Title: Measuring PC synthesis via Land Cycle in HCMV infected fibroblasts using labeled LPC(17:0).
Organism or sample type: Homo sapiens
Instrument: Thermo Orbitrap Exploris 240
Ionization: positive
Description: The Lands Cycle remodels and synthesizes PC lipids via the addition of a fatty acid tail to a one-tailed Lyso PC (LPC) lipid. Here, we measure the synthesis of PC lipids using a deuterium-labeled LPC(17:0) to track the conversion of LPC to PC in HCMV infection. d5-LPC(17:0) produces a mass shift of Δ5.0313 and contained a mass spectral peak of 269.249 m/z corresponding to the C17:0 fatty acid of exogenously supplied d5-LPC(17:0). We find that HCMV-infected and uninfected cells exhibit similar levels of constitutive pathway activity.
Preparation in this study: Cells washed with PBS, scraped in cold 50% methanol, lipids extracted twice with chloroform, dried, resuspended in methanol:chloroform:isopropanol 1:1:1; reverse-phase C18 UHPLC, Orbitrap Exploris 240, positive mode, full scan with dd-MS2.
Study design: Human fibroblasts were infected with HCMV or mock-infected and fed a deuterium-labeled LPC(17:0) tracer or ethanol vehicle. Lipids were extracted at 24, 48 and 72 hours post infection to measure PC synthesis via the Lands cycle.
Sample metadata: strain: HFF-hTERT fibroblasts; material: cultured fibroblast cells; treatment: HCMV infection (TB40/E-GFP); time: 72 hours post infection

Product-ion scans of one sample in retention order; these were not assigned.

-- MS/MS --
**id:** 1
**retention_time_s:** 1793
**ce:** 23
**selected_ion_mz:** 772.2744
m/z	rel. int.
80.9479	100.00
195.9009	96.00
223.8938	76.61
272.7758	72.22
289.7693	68.99
135.8959	68.70
247.8558	66.36
97.0208	64.70
211.2252	64.06

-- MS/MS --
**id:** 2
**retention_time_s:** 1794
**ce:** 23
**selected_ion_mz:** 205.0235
m/z	rel. int.
205.0231	100.00
88.9782	18.62
58.0158	9.46
168.9033	8.18

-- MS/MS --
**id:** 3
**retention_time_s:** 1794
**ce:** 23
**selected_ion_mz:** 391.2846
m/z	rel. int.
360.8982	100.00
184.1069	86.67
279.9007	82.67
223.8252	81.40
216.2449	73.29

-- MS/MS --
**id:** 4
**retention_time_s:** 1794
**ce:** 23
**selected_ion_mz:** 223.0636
m/z	rel. int.
223.0637	100.00
147.1607	15.28
205.0289	14.48
58.9024	13.71
61.8977	12.17

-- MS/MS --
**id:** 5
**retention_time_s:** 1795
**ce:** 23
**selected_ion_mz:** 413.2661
m/z	rel. int.
413.2655	100.00
245.9897	18.42
87.0764	17.74
164.1191	17.36

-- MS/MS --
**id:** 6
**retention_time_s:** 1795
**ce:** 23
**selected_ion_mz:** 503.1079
m/z	rel. int.
299.0620	100.00
415.0360	81.45
281.0504	52.29
424.6851	36.60
149.0447	35.79
188.9172	32.52
114.9826	30.47
106.9883	29.15
454.5296	28.30
200.8817	25.66
134.8674	25.56
102.0587	23.72
138.9396	23.29

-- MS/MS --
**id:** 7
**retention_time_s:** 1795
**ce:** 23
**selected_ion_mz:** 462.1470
m/z	rel. int.
211.8215	100.00
77.9780	96.63
82.6116	89.55
117.4341	88.57
125.8211	86.77
72.7839	83.06
219.1818	82.08
134.3560	81.30
53.5959	80.52
81.6823	76.61

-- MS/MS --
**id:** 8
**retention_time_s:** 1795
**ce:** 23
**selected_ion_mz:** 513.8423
m/z	rel. int.
122.2020	100.00
94.4589	86.52
79.6554	85.99
68.8511	82.47
350.3570	80.13
460.6646	77.54
92.8275	77.44
92.8673	75.10

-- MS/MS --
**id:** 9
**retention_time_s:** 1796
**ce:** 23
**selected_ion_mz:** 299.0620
m/z	rel. int.
299.0612	100.00
214.0851	44.70
79.0827	38.75
206.8470	34.59
84.9150	33.74
54.9535	31.86

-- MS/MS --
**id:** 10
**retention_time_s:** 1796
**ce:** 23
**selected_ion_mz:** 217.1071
m/z	rel. int.
217.1058	100.00
155.0703	36.16
103.0438	23.25

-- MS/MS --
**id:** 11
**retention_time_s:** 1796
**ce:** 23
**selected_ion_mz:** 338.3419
m/z	rel. int.
338.3422	100.00
139.2508	46.26
88.9782	39.99
253.4694	39.94
76.6583	38.13
124.8787	36.84
207.4771	35.33
268.6784	34.96
132.2516	34.84
112.7001	34.57
113.4812	32.13

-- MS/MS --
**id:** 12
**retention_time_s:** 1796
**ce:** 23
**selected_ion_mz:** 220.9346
m/z	rel. int.
90.9766	100.00
138.8192	18.07
69.9316	14.52

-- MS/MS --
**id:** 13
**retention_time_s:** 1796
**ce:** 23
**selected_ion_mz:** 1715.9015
m/z	rel. int.
202.0889	100.00
1058.6316	63.72
871.2382	60.40
707.4574	59.72
150.7479	53.22

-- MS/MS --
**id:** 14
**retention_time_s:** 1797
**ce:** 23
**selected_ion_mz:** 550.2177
m/z	rel. int.
202.0888	100.00
478.5619	57.62
513.1270	57.57
82.8909	50.15
74.0753	46.66
88.0543	46.36

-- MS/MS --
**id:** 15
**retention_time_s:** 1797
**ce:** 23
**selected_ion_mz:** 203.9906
m/z	rel. int.
203.9907	100.00
146.0150	14.28
88.9781	13.66
186.2187	12.08
84.9137	11.20
91.1228	10.56

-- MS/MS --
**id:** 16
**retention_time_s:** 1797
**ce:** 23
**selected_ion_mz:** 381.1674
m/z	rel. int.
381.1671	100.00
356.1572	6.74
283.9445	6.15
226.8767	5.86
285.7720	5.75
360.8835	5.63
58.0346	5.50
100.8708	5.00

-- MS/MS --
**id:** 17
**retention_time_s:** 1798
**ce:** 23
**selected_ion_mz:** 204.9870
m/z	rel. int.
204.9866	100.00
88.9781	29.20

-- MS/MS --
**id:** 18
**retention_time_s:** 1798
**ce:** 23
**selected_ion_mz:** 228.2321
m/z	rel. int.
228.2321	100.00
104.1136	32.84
194.1245	31.71
200.8660	31.05
82.1152	27.25

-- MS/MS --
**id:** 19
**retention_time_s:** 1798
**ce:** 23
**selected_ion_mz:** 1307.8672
m/z	rel. int.
845.3917	100.00
770.1348	74.12
244.3061	73.83
521.1025	67.48
168.1191	60.74
594.0452	56.49

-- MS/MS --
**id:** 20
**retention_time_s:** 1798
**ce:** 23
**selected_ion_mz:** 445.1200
m/z	rel. int.
359.0309	100.00
420.4886	88.96
435.4552	86.43
367.2216	84.91
96.9068	82.42
191.0043	80.81
51.9094	78.61
142.8139	77.59
251.7528	77.20

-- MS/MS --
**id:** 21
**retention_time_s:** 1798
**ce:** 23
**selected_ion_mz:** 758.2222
m/z	rel. int.
299.0617	100.00
503.1076	53.12
429.0884	49.80
415.0377	39.82
355.0699	38.11
359.0279	24.80
281.0517	22.34
239.0952	15.60
221.0845	11.49
225.0432	10.04
341.0182	9.76
758.2217	9.05
149.0450	8.87
295.1035	7.67
255.1308	4.30
633.5046	4.19
80.9478	4.14
334.9205	4.07
465.0901	3.63

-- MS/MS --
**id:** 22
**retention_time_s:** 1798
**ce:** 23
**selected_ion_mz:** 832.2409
m/z	rel. int.
355.0700	100.00
299.0623	29.98
281.0509	16.96
415.0385	15.88
221.0843	14.55
239.0957	12.41
429.0892	10.16
359.0286	9.69
107.9672	8.95
642.1489	8.94
289.7585	8.87
483.5006	8.47
716.0515	7.59
195.8655	7.23
176.2140	6.66

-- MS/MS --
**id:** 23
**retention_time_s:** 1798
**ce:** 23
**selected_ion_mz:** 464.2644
m/z	rel. int.
95.0184	100.00
184.0491	94.82
261.7642	94.29
58.0608	94.24

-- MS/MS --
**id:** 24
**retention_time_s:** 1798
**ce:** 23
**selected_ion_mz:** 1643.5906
m/z	rel. int.
1300.1823	100.00
998.0195	89.50
237.7593	82.42
810.2775	79.49
302.0343	78.52
339.0536	74.12
304.7989	66.11

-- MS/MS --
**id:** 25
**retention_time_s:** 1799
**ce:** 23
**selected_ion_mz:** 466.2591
m/z	rel. int.
203.0855	100.00
207.1682	27.59
67.9035	21.81
347.0678	20.62
141.8795	20.51
84.0592	20.41
110.0089	19.18
115.8900	18.63

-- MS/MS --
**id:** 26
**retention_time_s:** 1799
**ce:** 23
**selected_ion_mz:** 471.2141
m/z	rel. int.
471.2144	100.00
120.0315	18.12
71.0529	16.98
104.8783	16.04
124.1047	15.93
155.9549	14.66
101.0243	13.70

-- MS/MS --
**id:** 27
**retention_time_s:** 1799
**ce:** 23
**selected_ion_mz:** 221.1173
m/z	rel. int.
221.1170	100.00
90.9767	25.34
50.9383	5.86
187.1551	5.78
170.9399	5.63
62.0694	5.17

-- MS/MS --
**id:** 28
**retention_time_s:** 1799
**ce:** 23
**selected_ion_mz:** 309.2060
m/z	rel. int.
115.7104	100.00
123.2874	98.58
103.9727	96.68
50.1325	93.41
106.4994	93.02
293.1003	91.41
215.6017	85.11
304.1196	81.20
64.7435	80.52
65.7354	80.42

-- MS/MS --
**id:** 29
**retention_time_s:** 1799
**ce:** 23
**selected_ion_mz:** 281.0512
m/z	rel. int.
281.0512	100.00
63.8871	52.54
76.0191	50.49
169.8217	46.75
73.9953	45.31
227.1769	43.92
176.1572	43.33

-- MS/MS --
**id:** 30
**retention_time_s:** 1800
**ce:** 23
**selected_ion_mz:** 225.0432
m/z	rel. int.
203.0858	100.00
225.0430	50.05
88.0548	20.00
93.1207	18.48
54.9313	17.77

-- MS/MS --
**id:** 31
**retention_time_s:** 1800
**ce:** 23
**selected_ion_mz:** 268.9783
m/z	rel. int.
102.0682	100.00
242.0267	99.12
182.2341	91.26
116.1015	84.81
